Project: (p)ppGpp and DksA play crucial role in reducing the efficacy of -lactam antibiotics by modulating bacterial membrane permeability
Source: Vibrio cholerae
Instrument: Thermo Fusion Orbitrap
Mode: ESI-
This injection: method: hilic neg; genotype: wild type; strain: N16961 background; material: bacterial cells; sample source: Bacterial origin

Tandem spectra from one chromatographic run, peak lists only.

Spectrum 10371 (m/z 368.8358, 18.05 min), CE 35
55.000:83 59.013:97 127.856:89 161.123:89 164.014:88 171.923:100 207.864:97 238.013:83 247.980:93 319.027:94

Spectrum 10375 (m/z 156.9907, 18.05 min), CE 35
59.014:100

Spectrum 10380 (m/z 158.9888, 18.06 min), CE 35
59.014:100 61.018:5

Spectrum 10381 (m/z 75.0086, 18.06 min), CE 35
50.085:15 51.271:14 51.518:16 51.994:13 63.524:14 70.139:15 75.008:100

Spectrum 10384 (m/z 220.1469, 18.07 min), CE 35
59.013:20 87.046:10 148.052:16 148.972:11 166.983:21 205.123:43 220.146:100

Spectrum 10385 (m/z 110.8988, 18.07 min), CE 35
50.302:79 50.894:91 51.383:100 55.286:89 65.309:98 70.497:94 81.830:99 82.359:91 88.596:89 92.560:87 99.119:99

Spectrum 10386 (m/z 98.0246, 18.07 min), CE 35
57.263:98 71.176:86 86.373:100

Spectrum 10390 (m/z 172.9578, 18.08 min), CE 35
51.016:27 98.105:32 108.127:32 154.947:100

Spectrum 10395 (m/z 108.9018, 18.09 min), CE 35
51.982:87 70.352:88 74.114:86 79.406:91 86.055:96 86.261:88 94.794:94 104.936:100

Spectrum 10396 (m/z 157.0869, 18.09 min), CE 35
59.014:100

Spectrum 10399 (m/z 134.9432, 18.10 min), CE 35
59.013:100 81.950:42 99.925:59

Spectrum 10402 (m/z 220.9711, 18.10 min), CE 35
59.013:87 61.987:43 130.981:51 156.034:45 166.983:100 205.123:48

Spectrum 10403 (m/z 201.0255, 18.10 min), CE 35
59.014:100 108.852:13 122.931:12 128.968:12

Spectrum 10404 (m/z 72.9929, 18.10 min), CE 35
60.354:99 65.568:100

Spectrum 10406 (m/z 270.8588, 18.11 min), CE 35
71.019:82 140.953:100 168.194:86 259.986:99

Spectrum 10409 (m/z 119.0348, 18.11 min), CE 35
59.014:100

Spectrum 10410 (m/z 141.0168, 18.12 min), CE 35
59.014:100

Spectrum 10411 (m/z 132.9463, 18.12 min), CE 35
53.055:18 59.014:100 60.351:16 68.611:19 72.341:18 109.986:16

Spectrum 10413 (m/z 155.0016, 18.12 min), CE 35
59.014:100

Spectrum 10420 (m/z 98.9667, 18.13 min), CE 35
50.900:17 60.993:100 65.964:20 84.976:18

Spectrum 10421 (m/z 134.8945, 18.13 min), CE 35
59.013:54 66.994:19 71.065:19 77.006:18 92.955:21 92.961:18 99.925:47 107.036:27 134.894:100

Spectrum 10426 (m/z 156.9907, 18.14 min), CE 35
59.014:100

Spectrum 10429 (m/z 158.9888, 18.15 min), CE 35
59.014:100 61.018:5

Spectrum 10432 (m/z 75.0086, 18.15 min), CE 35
51.842:15 52.485:20 53.684:18 54.783:16 57.731:17 58.383:16 63.378:23 75.008:100

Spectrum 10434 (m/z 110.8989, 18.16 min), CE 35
51.148:100 56.304:90 57.010:86 61.310:91 65.329:86 69.141:94 69.825:93 78.217:84

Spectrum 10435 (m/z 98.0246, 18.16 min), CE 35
60.993:53 69.148:45 72.230:48 75.532:52 89.208:47 91.537:52 92.529:57 93.155:52 98.024:100

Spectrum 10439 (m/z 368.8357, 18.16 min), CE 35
116.972:50 132.946:100 140.963:62 160.999:49 258.067:62 303.934:57 349.160:51

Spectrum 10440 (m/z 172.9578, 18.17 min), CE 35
52.966:27 56.026:26 95.069:28 118.872:27 119.997:25 141.148:28 154.947:100

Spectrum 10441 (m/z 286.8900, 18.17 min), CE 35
54.045:60 59.013:74 71.887:83 109.023:69 149.990:74 150.002:100 158.966:61 171.080:72 227.202:70 232.923:69 270.108:71

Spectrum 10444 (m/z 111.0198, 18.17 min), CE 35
50.892:61 59.474:61 72.145:77 77.204:56 80.845:58 85.911:59 97.422:64 106.293:59 111.019:100

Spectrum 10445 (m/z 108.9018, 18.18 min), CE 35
52.046:86 57.930:76 60.035:83 107.034:100

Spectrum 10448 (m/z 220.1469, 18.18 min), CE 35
59.013:14 91.897:12 148.052:26 151.849:12 166.983:19 200.904:11 205.123:39 220.146:100

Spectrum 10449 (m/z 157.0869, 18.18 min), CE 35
59.014:100

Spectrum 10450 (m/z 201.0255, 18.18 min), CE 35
59.014:100 60.846:18 128.309:15 130.429:17 137.526:15 167.655:17 173.543:45

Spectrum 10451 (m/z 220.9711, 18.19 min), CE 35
51.993:37 51.998:43 59.013:76 59.968:44 73.048:39 148.052:64 166.983:54 194.011:42 205.123:100

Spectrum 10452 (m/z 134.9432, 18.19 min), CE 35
59.013:100 99.925:46 110.087:34

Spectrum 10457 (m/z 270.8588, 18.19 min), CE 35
51.661:45 59.139:41 73.703:40 90.421:40 92.588:38 100.714:47 125.719:39 136.592:48 145.074:40 151.870:42 173.543:100 188.276:38 211.594:41 226.608:42

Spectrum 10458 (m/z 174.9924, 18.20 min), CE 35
59.013:100 149.982:43 149.989:39 150.001:32 156.112:29

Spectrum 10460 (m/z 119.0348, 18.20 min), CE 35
59.014:100

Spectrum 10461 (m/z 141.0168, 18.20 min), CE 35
59.014:100

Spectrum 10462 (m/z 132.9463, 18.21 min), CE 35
52.005:18 53.251:16 59.013:100 74.423:18 76.370:18 76.776:16 78.135:16 79.867:15 88.283:20 124.684:19

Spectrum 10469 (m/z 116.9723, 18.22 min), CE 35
59.013:100 72.045:26 75.008:44 99.925:50

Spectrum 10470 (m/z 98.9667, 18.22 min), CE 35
53.034:21 59.013:24 60.993:100

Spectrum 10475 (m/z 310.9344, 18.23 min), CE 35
59.013:100 61.964:26 96.988:24 150.004:31 150.016:32 163.069:23 208.809:25

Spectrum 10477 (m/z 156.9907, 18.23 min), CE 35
59.014:100

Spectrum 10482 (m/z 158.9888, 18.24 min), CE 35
59.014:100 61.018:5

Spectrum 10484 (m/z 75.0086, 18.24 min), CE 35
52.989:19 67.306:18 68.706:23 75.008:100

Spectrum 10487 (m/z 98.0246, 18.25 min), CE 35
56.022:59 63.959:62 67.952:57 94.091:51 98.024:100

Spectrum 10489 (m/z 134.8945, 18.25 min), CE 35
59.013:42 67.984:30 99.925:49 107.036:49 134.894:100

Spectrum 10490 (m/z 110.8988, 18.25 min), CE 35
60.003:76 63.012:95 97.784:89 98.431:89 99.645:100

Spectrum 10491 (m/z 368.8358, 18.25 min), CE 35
58.090:62 116.972:68 124.093:60 132.946:100 200.900:55 235.135:62 273.871:67
